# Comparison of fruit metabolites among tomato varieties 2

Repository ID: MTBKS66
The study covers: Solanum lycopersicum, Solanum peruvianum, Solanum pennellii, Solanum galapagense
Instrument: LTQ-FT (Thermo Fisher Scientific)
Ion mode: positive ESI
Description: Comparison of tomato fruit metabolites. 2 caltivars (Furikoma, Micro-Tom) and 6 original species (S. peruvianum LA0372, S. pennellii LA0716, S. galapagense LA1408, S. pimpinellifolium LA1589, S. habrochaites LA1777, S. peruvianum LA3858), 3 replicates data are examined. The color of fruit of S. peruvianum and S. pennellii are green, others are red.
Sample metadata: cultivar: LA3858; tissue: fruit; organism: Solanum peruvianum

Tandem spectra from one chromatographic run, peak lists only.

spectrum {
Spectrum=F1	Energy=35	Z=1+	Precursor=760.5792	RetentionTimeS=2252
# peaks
331.039 (118)
449.432 (164)
479.460 (196)
486.265 (131)
497.385 (248)
498.340 (462)
502.326 (193)
503.334 (147)
504.422 (185)
547.487 (235)
571.443 (133)
575.415 (999)
577.229 (128)
591.202 (125)
619.538 (274)
693.381 (127)
724.488 (131)
742.454 (174)
}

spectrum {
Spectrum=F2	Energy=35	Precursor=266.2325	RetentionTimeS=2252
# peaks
166.117 (128)
167.131 (68)
174.144 (83)
202.074 (584)
224.178 (49)
230.086 (40)
238.118 (999)
249.116 (452)
}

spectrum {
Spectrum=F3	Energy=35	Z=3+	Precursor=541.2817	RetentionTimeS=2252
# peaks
491.340 (132)
497.937 (36)
509.692 (93)
525.668 (64)
736.489 (999)
737.460 (35)
}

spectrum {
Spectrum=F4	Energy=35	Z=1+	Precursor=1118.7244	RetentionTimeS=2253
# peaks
454.100 (678)
485.526 (647)
532.307 (631)
602.414 (300)
610.311 (255)
617.432 (161)
624.417 (767)
648.485 (185)
739.619 (238)
750.741 (708)
827.245 (999)
835.751 (859)
1100.214 (584)
1100.960 (476)
}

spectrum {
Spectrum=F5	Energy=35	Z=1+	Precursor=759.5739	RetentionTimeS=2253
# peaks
282.061 (48)
354.210 (60)
367.263 (48)
423.495 (63)
470.391 (46)
478.299 (999)
479.513 (233)
496.239 (711)
497.493 (40)
502.411 (699)
503.387 (128)
520.365 (45)
575.391 (88)
741.783 (47)
}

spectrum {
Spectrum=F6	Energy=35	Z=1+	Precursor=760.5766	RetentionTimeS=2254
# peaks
265.159 (168)
283.135 (103)
332.258 (241)
385.397 (261)
480.357 (114)
497.330 (476)
503.195 (380)
504.398 (595)
507.660 (152)
532.491 (416)
573.488 (115)
575.400 (999)
619.225 (263)
701.319 (94)
714.458 (92)
725.631 (135)
741.546 (230)
742.540 (477)
}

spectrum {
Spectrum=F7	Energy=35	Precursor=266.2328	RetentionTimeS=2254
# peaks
166.106 (174)
167.161 (61)
174.048 (78)
201.979 (606)
202.949 (43)
229.217 (31)
238.029 (999)
249.116 (516)
257.743 (41)
}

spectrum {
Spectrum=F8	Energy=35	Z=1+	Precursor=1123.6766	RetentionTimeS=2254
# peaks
994.549 (63)
995.604 (68)
1038.613 (37)
1065.583 (740)
1066.598 (999)
1096.709 (43)
1105.635 (162)
1106.618 (252)
}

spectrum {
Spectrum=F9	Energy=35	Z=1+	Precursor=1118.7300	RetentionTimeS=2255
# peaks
429.519 (310)
599.386 (223)
606.447 (857)
679.290 (307)
795.308 (537)
838.385 (154)
978.566 (772)
1057.558 (488)
1062.329 (834)
1078.013 (999)
1082.647 (498)
1086.804 (530)
1096.532 (223)
}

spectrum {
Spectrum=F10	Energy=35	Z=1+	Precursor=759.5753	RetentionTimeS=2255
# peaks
248.863 (55)
281.025 (178)
283.295 (149)
478.527 (595)
479.408 (393)
496.348 (999)
497.448 (356)
502.472 (991)
503.350 (416)
503.973 (47)
575.536 (169)
576.843 (227)
597.089 (88)
697.409 (68)
709.121 (123)
723.051 (48)
741.107 (140)
741.889 (110)
}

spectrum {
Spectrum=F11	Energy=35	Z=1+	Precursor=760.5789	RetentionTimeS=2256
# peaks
402.264 (95)
420.290 (67)
479.455 (67)
480.567 (76)
497.141 (175)
498.389 (120)
504.426 (52)
547.077 (296)
573.735 (78)
575.344 (999)
587.895 (74)
598.338 (81)
600.988 (60)
619.219 (209)
708.426 (61)
716.069 (81)
723.529 (125)
729.508 (93)
}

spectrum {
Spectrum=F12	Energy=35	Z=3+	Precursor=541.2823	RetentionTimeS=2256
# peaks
491.319 (116)
497.859 (47)
509.699 (89)
525.607 (68)
679.737 (43)
736.516 (999)
737.407 (34)
}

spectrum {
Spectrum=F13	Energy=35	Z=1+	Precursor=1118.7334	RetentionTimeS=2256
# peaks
394.155 (369)
534.369 (585)
610.370 (706)
632.570 (390)
633.289 (219)
681.280 (999)
728.412 (213)
938.305 (876)
957.390 (280)
1015.749 (320)
1037.527 (719)
1061.402 (348)
1074.859 (268)
1100.929 (262)
}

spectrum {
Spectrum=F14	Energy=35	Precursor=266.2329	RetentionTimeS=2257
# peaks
138.065 (37)
166.062 (112)
167.167 (89)
174.087 (87)
201.969 (606)
202.969 (47)
223.013 (55)
238.005 (999)
249.178 (391)
258.001 (34)
}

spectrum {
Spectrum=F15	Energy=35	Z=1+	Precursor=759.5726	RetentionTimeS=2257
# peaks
338.703 (127)
343.270 (145)
429.673 (94)
478.710 (539)
496.272 (612)
497.424 (519)
502.347 (999)
503.111 (417)
503.833 (66)
559.180 (152)
575.139 (522)
576.693 (144)
598.379 (56)
616.339 (81)
661.613 (89)
741.210 (58)
}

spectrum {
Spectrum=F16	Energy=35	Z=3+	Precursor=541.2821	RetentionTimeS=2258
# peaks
491.402 (125)
497.855 (38)
509.720 (83)
525.726 (62)
582.872 (32)
680.052 (48)
736.550 (999)
}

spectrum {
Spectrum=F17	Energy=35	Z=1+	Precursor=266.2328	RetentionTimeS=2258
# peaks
166.090 (144)
167.136 (44)
174.021 (73)
174.899 (38)
202.084 (549)
222.941 (64)
237.932 (999)
238.758 (33)
249.124 (420)
257.767 (110)
}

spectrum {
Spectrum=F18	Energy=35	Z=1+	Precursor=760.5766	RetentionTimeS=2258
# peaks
445.157 (128)
479.363 (109)
480.524 (312)
497.266 (319)
498.302 (298)
502.990 (319)
504.547 (391)
507.314 (263)
529.177 (92)
547.164 (86)
558.273 (104)
573.552 (78)
575.532 (999)
619.216 (259)
681.431 (211)
716.477 (199)
729.118 (144)
742.355 (163)
}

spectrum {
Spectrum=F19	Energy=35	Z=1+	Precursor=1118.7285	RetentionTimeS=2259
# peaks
394.403 (351)
397.381 (229)
609.071 (696)
655.332 (545)
758.367 (999)
826.972 (544)
919.634 (247)
947.255 (150)
989.266 (507)
1058.176 (568)
1088.594 (579)
}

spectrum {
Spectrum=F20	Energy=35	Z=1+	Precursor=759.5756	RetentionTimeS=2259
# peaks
448.030 (62)
478.468 (85)
479.219 (138)
496.355 (310)
497.382 (120)
502.420 (999)
503.655 (358)
521.474 (55)
726.973 (38)
}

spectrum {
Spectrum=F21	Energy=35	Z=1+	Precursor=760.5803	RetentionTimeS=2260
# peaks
249.209 (100)
289.177 (82)
308.801 (114)
342.176 (82)
480.173 (167)
497.313 (151)
498.354 (182)
502.145 (105)
503.524 (179)
519.310 (89)
547.063 (111)
575.561 (999)
576.443 (165)
613.112 (81)
681.241 (156)
703.258 (109)
742.604 (473)
743.367 (101)
}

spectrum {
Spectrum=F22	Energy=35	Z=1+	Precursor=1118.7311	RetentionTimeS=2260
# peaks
561.096 (132)
609.196 (999)
609.954 (415)
768.309 (680)
822.104 (353)
893.429 (448)
956.543 (232)
989.776 (214)
1004.796 (421)
1008.484 (177)
1020.624 (454)
1059.444 (884)
1074.570 (205)
}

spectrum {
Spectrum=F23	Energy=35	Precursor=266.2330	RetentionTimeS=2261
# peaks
166.087 (120)
167.018 (43)
174.074 (57)
202.036 (690)
202.974 (36)
223.104 (50)
238.014 (999)
239.120 (31)
249.063 (321)
251.098 (32)
258.300 (58)
}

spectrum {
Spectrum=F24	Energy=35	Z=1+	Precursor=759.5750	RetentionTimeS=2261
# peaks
281.293 (47)
327.934 (220)
355.381 (83)
357.297 (139)
467.462 (41)
478.489 (114)
496.356 (340)
497.456 (136)
502.419 (999)
503.202 (349)
520.297 (81)
521.249 (384)
575.551 (185)
576.385 (225)
643.133 (169)
}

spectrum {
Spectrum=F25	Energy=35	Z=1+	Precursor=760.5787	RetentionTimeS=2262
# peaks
395.482 (329)
456.056 (166)
468.807 (248)
469.455 (170)
480.342 (366)
496.310 (194)
498.653 (537)
502.601 (172)
503.543 (482)
531.356 (147)
575.490 (999)
583.568 (134)
588.517 (285)
601.602 (359)
619.500 (234)
742.357 (338)
746.241 (130)
754.519 (132)
}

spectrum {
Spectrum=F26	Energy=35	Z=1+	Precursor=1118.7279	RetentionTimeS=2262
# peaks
326.386 (885)
485.286 (203)
610.536 (824)
762.353 (989)
764.600 (659)
795.359 (257)
899.515 (462)
972.221 (999)
1058.468 (794)
1086.308 (228)
}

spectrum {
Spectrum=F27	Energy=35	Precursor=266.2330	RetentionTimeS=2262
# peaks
138.118 (35)
166.111 (213)
167.129 (77)
174.035 (82)
195.030 (48)
201.983 (627)
202.966 (44)
223.053 (60)
237.978 (999)
249.028 (277)
258.294 (42)
}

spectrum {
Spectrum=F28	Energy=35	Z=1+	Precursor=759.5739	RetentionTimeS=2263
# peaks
281.274 (145)
414.854 (135)
475.239 (51)
478.473 (792)
496.238 (999)
497.113 (897)
502.539 (978)
503.473 (601)
520.379 (80)
522.525 (109)
530.768 (156)
569.448 (193)
575.419 (54)
576.740 (96)
700.210 (187)
709.357 (239)
715.446 (80)
}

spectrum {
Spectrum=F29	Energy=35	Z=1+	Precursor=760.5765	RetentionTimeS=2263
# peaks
327.086 (127)
359.151 (126)
479.412 (134)
480.517 (191)
498.312 (112)
500.349 (150)
503.518 (161)
504.576 (235)
561.136 (133)
575.545 (999)
601.200 (146)
607.118 (131)
619.538 (370)
677.245 (153)
680.155 (105)
742.543 (365)
743.510 (462)
755.899 (185)
}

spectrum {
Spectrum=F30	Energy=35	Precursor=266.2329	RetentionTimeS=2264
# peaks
138.065 (42)
166.093 (109)
167.071 (45)
174.103 (66)
202.017 (490)
222.899 (36)
238.060 (999)
249.034 (534)
}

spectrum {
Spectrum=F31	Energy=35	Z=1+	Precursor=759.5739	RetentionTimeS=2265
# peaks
221.078 (41)
419.077 (58)
478.281 (562)
479.252 (395)
494.271 (106)
496.319 (999)
497.385 (47)
499.334 (81)
502.263 (616)
503.480 (559)
520.381 (244)
575.111 (97)
576.366 (149)
587.483 (46)
596.312 (140)
602.699 (189)
640.474 (36)
741.500 (64)
}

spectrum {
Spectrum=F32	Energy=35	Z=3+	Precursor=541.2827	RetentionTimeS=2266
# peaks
491.366 (114)
497.904 (36)
509.697 (85)
525.607 (54)
680.063 (45)
736.537 (999)
}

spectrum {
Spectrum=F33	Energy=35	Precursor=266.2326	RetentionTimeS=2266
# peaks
166.171 (94)
167.133 (80)
174.029 (89)
201.963 (581)
237.989 (999)
249.090 (576)
}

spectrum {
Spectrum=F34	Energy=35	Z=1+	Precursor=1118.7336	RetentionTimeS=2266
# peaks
579.202 (341)
610.185 (999)
639.528 (54)
666.161 (131)
761.696 (134)
1060.292 (43)
1065.946 (101)
1082.762 (107)
1100.791 (47)
}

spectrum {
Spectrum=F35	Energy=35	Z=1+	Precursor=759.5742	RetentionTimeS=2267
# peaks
478.575 (516)
479.435 (293)
496.271 (999)
497.175 (609)
501.585 (78)
502.608 (954)
503.460 (324)
520.115 (157)
541.309 (125)
576.535 (61)
726.471 (49)
741.302 (234)
}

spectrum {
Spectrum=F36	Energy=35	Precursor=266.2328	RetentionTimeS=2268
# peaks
137.981 (39)
166.166 (135)
167.108 (66)
174.003 (94)
201.989 (530)
238.029 (999)
248.881 (264)
}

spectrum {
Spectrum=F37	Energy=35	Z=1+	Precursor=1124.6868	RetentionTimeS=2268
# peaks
994.609 (36)
995.590 (66)
1038.730 (32)
1065.585 (425)
1066.590 (999)
1067.613 (35)
1096.649 (35)
1105.589 (91)
1106.576 (258)
}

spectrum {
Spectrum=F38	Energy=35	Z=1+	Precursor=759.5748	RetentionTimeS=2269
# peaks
478.415 (966)
479.508 (209)
496.331 (999)
497.331 (236)
502.269 (462)
503.362 (453)
520.429 (160)
521.292 (186)
576.121 (46)
579.533 (135)
587.543 (102)
613.496 (46)
}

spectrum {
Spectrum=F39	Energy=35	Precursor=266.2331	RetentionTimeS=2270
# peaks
166.132 (70)
167.098 (58)
174.046 (64)
202.055 (539)
202.908 (36)
219.987 (34)
237.960 (999)
249.038 (679)
}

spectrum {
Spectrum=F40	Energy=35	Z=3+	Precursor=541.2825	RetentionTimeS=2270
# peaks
491.448 (153)
497.911 (39)
509.597 (127)
525.712 (60)
679.963 (44)
736.503 (999)
}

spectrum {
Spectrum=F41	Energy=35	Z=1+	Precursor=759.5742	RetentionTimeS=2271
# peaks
407.183 (44)
443.277 (199)
478.376 (166)
479.402 (999)
496.373 (871)
497.319 (905)
502.334 (654)
503.412 (915)
521.253 (86)
573.480 (253)
574.409 (636)
576.414 (284)
660.979 (225)
661.605 (168)
}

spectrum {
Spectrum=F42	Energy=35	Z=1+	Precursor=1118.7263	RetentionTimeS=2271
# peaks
503.359 (325)
608.709 (483)
610.448 (258)
622.867 (246)
681.569 (447)
682.219 (786)
730.460 (128)
810.467 (999)
1086.643 (156)
1100.834 (703)
}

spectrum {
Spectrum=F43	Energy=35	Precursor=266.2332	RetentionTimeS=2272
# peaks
166.160 (146)
167.076 (90)
174.029 (61)
201.941 (551)
222.924 (41)
237.971 (999)
249.140 (533)
}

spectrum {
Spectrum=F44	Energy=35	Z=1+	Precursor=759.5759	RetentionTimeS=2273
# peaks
281.004 (57)
319.074 (69)
421.864 (86)
443.082 (40)
478.694 (300)
479.465 (69)
496.380 (936)
497.489 (75)
502.407 (999)
503.235 (229)
520.396 (58)
575.447 (149)
661.393 (92)
715.060 (130)
727.158 (134)
737.341 (267)
}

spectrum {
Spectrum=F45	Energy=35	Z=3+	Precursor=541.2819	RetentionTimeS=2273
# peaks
491.349 (114)
497.670 (40)
509.707 (85)
525.561 (61)
679.964 (47)
736.515 (999)
}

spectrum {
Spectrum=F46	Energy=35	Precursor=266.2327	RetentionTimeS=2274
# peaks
166.049 (125)
167.139 (87)
174.036 (86)
175.009 (32)
195.040 (48)
202.018 (609)
222.987 (37)
237.946 (999)
249.025 (662)
257.783 (73)
}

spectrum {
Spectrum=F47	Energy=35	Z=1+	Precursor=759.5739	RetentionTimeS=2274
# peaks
282.128 (77)
423.160 (55)
429.341 (316)
478.453 (541)
479.361 (110)
495.784 (143)
496.450 (500)
497.301 (435)
502.412 (999)
503.364 (124)
521.407 (76)
535.415 (84)
576.366 (55)
620.331 (108)
659.490 (210)
741.316 (121)
748.523 (135)
}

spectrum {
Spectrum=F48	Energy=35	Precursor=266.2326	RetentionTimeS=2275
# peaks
137.957 (39)
166.087 (122)
167.092 (91)
174.040 (59)
201.997 (705)
223.110 (48)
230.131 (39)
237.945 (999)
239.159 (40)
249.243 (403)
257.758 (88)
}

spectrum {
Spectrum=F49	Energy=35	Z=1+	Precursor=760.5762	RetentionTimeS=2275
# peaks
261.030 (118)
443.016 (134)
479.365 (539)
483.346 (134)
497.347 (399)
502.535 (140)
503.348 (659)
504.222 (359)
504.973 (213)
532.092 (155)
575.236 (999)
575.961 (206)
577.550 (160)
583.184 (117)
619.370 (376)
633.442 (556)
717.242 (191)
737.268 (173)
}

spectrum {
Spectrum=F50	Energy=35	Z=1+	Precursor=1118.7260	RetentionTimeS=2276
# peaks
566.144 (329)
609.367 (159)
610.299 (706)
664.310 (654)
681.095 (433)
795.217 (999)
877.415 (512)
887.558 (436)
1018.720 (629)
1047.599 (912)
1075.185 (692)
1100.681 (160)
}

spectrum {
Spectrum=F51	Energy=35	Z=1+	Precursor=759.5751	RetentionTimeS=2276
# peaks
281.273 (62)
320.374 (101)
422.002 (115)
478.321 (351)
479.462 (86)
496.487 (639)
497.381 (608)
502.545 (999)
574.290 (105)
576.530 (38)
659.756 (333)
}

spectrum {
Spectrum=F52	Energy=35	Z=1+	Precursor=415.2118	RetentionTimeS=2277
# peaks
117.092 (156)
127.024 (275)
133.135 (574)
145.126 (134)
151.166 (144)
217.162 (120)
240.232 (148)
247.010 (336)
259.117 (135)
277.097 (679)
279.108 (407)
295.162 (999)
378.406 (272)
396.206 (412)
397.224 (206)
399.814 (296)
404.105 (357)
406.967 (160)
}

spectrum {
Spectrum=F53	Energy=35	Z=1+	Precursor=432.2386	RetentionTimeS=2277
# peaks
177.105 (35)
386.062 (42)
408.977 (43)
415.053 (999)
423.074 (142)
}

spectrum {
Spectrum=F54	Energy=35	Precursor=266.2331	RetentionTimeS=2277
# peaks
166.124 (86)
167.074 (61)
173.941 (79)
202.075 (599)
222.864 (60)
237.983 (999)
249.049 (395)
257.737 (41)
}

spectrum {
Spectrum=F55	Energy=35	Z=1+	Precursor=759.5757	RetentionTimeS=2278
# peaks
423.435 (163)
430.042 (303)
479.314 (399)
496.430 (237)
497.650 (89)
502.298 (999)
503.284 (667)
520.370 (298)
521.057 (169)
572.443 (53)
576.658 (114)
587.414 (87)
611.400 (99)
618.596 (383)
723.870 (421)
}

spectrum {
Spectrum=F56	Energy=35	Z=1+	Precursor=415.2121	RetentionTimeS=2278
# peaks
119.107 (999)
127.133 (81)
133.123 (229)
144.876 (34)
246.995 (66)
259.117 (41)
277.184 (166)
279.227 (95)
295.067 (259)
396.188 (119)
397.154 (51)
403.901 (38)
}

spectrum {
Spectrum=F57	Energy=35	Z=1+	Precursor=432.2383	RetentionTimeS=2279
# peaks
174.833 (84)
253.135 (48)
267.102 (85)
277.102 (35)
332.976 (52)
348.992 (51)
357.303 (50)
362.356 (52)
364.850 (143)
368.084 (67)
372.320 (109)
387.835 (35)
389.354 (129)
408.355 (58)
413.436 (74)
415.056 (999)
418.381 (67)
423.320 (137)
}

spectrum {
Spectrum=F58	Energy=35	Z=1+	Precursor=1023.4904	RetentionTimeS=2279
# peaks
405.259 (227)
666.290 (808)
684.447 (865)
715.373 (249)
716.351 (531)
791.202 (234)
876.266 (999)
891.192 (514)
981.479 (282)
}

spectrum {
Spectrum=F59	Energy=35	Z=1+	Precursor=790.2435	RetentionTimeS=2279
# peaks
308.070 (358)
374.337 (37)
375.966 (991)
478.791 (44)
505.025 (62)
533.223 (42)
549.013 (182)
553.763 (999)
628.478 (97)
649.451 (38)
650.385 (39)
661.758 (30)
690.228 (82)
712.545 (37)
753.462 (118)
771.776 (113)
772.584 (278)
}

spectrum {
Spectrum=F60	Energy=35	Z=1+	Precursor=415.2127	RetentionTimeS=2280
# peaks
119.082 (999)
133.089 (259)
151.153 (36)
216.986 (32)
247.097 (67)
259.165 (61)
277.127 (131)
279.190 (94)
295.115 (355)
396.407 (38)
406.782 (45)
}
